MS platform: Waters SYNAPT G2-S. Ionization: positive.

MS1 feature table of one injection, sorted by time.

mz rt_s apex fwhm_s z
549.159 29 5.5e2 4 -
506.238 30 6.4e3 4 -
523.195 30 6.4e3 6 1
180.085 31 5.9e3 6 -
669.273 31 2.1e3 4 -
576.212 31 1.0e3 4 -
271.126 31 9.7e2 6 -
114.054 31 9.0e2 4 -
161.092 31 7.0e2 5 -
120.064 31 6.2e2 6 -
203.221 32 9.3e3 8 1
604.248 32 9.3e3 4 -
991.449 32 7.8e3 4 -
365.271 32 7.8e3 6 1
126.054 32 7.2e3 6 -
484.255 32 5.4e3 8 -
102.054 32 5.3e3 8 -
539.158 32 5.2e3 5 1
306.163 32 4.8e3 8 -
348.173 32 4.6e3 7 -
289.136 32 4.0e3 7 -
292.640 32 3.7e3 8 -
294.115 32 3.5e3 6 -
288.152 32 3.3e3 8 -
115.038 32 3.0e3 7 -
173.090 32 2.4e3 7 -
450.204 32 1.8e3 6 -
229.116 32 1.8e3 7 -
628.272 32 1.8e3 4 -
259.125 32 1.7e3 5 -
152.069 32 1.5e3 7 -
170.079 32 1.3e3 8 -
307.154 32 1.3e3 4 -
453.188 32 1.1e3 4 -
241.115 32 1.1e3 5 -
109.075 32 1.1e3 6 -
127.045 32 9.1e2 6 -
270.141 32 7.6e2 6 -
151.085 32 7.5e2 5 -
547.162 32 7.3e2 5 -
282.632 32 6.5e2 4 -
221.122 33 6.9e3 8 -
129.137 33 6.6e3 8 -
158.080 33 5.8e3 6 -
544.240 33 5.7e3 10 1
650.241 33 4.4e3 5 -
468.214 33 3.8e3 7 -
596.283 33 3.8e3 10 1
110.059 33 3.6e3 5 -
204.096 33 3.0e3 6 -
383.173 33 2.8e3 4 -
586.263 33 2.3e3 10 -
146.086 33 2.3e3 6 -
128.069 33 2.2e3 7 -
629.280 33 2.2e3 7 -
569.191 33 2.0e3 5 -
762.328 33 1.8e3 10 -
507.711 33 1.7e3 7 -
381.667 33 1.6e3 7 -
744.317 33 1.4e3 10 -
504.212 33 1.3e3 4 -
146.164 33 1.3e3 5 -
194.100 33 1.3e3 6 -
467.231 33 1.2e3 6 -
390.158 33 1.1e3 6 -
314.639 33 8.7e2 4 -
186.082 33 8.5e2 4 -
323.141 33 7.0e2 4 -
302.621 34 5.4e3 5 2
112.111 34 2.8e3 8 -
672.211 34 2.1e3 5 -
371.148 34 1.6e3 5 -
310.610 34 1.5e3 4 -
304.071 34 1.4e3 4 -
690.164 34 1.3e3 5 -
418.162 34 9.2e2 4 -
262.097 34 8.8e2 6 -
307.650 34 7.7e2 5 -
302.120 34 7.2e2 7 -
128.018 35 8.4e3 6 -
279.583 35 7.6e3 5 -
296.084 35 7.0e3 6 2
320.131 35 3.9e3 7 -
336.609 35 3.7e3 5 2
280.583 35 2.9e3 4 -
359.611 35 2.6e3 4 -
356.070 35 2.4e3 4 -
337.609 35 1.9e3 4 -
300.079 35 1.7e3 4 -
298.645 35 1.6e3 7 -
303.211 35 1.5e3 9 -
389.173 35 1.5e3 4 -
146.028 35 1.4e3 5 -
360.610 35 1.4e3 4 -
100.023 35 1.2e3 6 -
344.598 35 1.2e3 4 -
241.997 36 9.0e3 5 -
216.948 36 7.3e3 5 1
240.951 36 6.7e3 5 -
110.007 36 6.1e3 6 1
382.924 36 5.7e3 4 -
225.984 36 5.6e3 5 -
224.988 36 5.2e3 5 -
336.919 36 5.1e3 4 -
338.141 36 4.8e3 6 -
214.915 36 4.6e3 4 -
284.922 36 4.4e3 4 1
268.945 36 4.4e3 4 -
398.902 36 4.4e3 4 -
154.966 36 4.2e3 5 -
190.987 36 3.9e3 4 -
384.923 36 3.8e3 4 -
242.998 36 3.1e3 4 -
383.925 36 3.0e3 4 -
242.949 36 3.0e3 5 -
241.951 36 3.0e3 5 -
243.995 36 2.9e3 4 -
172.976 36 2.8e3 5 -
256.928 36 2.8e3 4 -
337.920 36 2.7e3 4 -
234.959 36 2.7e3 4 -
222.940 36 2.6e3 4 -
354.929 36 2.4e3 4 -
270.943 36 2.1e3 4 -
379.573 36 2.0e3 4 -
138.971 36 1.7e3 4 -
312.917 36 1.7e3 4 -
162.992 36 1.6e3 4 -
130.015 36 1.4e3 5 -
426.898 36 1.2e3 4 -
195.992 36 1.2e3 4 -
118.034 36 1.0e3 4 -
144.982 36 1.0e3 4 -
275.205 36 9.6e2 6 -
485.021 37 8.3e3 3 -
299.036 37 6.5e3 3 -
284.060 37 5.8e3 6 -
301.070 37 4.8e3 5 -
398.041 37 4.0e3 3 -
269.947 37 1.8e3 4 -
129.101 37 1.6e3 4 -
224.938 37 1.3e3 4 -
170.944 37 7.8e2 5 -
246.031 38 7.8e3 4 -
147.111 38 5.6e3 5 -
198.059 38 4.8e3 4 1
224.050 38 2.6e3 5 -
185.058 38 1.8e3 4 -
346.142 39 7.2e3 9 -
669.273 39 5.0e3 4 -
266.093 40 1.2e3 7 -
179.089 41 8.3e3 7 -
235.055 41 4.6e3 6 -
199.990 41 2.7e3 5 -
169.058 43 8.5e3 5 -
152.032 43 4.3e3 5 -
395.095 43 4.2e3 7 -
157.109 44 7.4e3 7 -
160.035 44 5.9e3 3 -
112.087 44 4.5e3 6 -
556.123 44 4.4e3 3 -
114.103 44 1.5e3 6 -
290.147 44 1.5e3 4 -
115.087 44 1.1e3 5 -
274.089 44 8.1e2 4 -
304.163 45 7.6e3 4 -
262.151 45 7.3e3 4 -
280.093 45 5.9e3 16 -
502.149 45 5.7e3 7 -
441.037 45 5.0e3 4 -
184.046 45 4.5e3 4 -
302.244 45 4.0e3 4 -
296.067 45 3.8e3 4 -
162.113 45 3.2e3 4 -
514.149 45 2.3e3 4 -
486.251 45 1.9e3 4 -
256.091 45 1.9e3 4 -
226.080 45 1.6e3 4 -
221.018 45 9.9e2 6 -
747.171 46 6.7e3 4 -
455.117 46 4.9e3 4 -
143.082 46 4.6e3 4 -
851.266 46 4.3e3 4 -
370.167 46 3.1e3 9 -
256.149 46 3.0e3 4 -
449.078 46 2.7e3 4 -
523.016 46 2.6e3 4 -
541.176 46 2.5e3 4 -
384.145 46 2.2e3 4 -
289.158 46 1.9e3 7 -
282.180 47 6.7e3 8 -
501.038 47 4.7e3 3 -
506.283 47 3.6e3 4 -
461.247 47 1.9e3 8 -
129.103 48 9.2e3 7 -
147.113 48 4.8e3 7 -
397.255 48 3.4e3 3 -
183.113 48 3.0e3 6 -
260.116 48 2.9e3 5 -
430.240 49 7.2e3 4 -
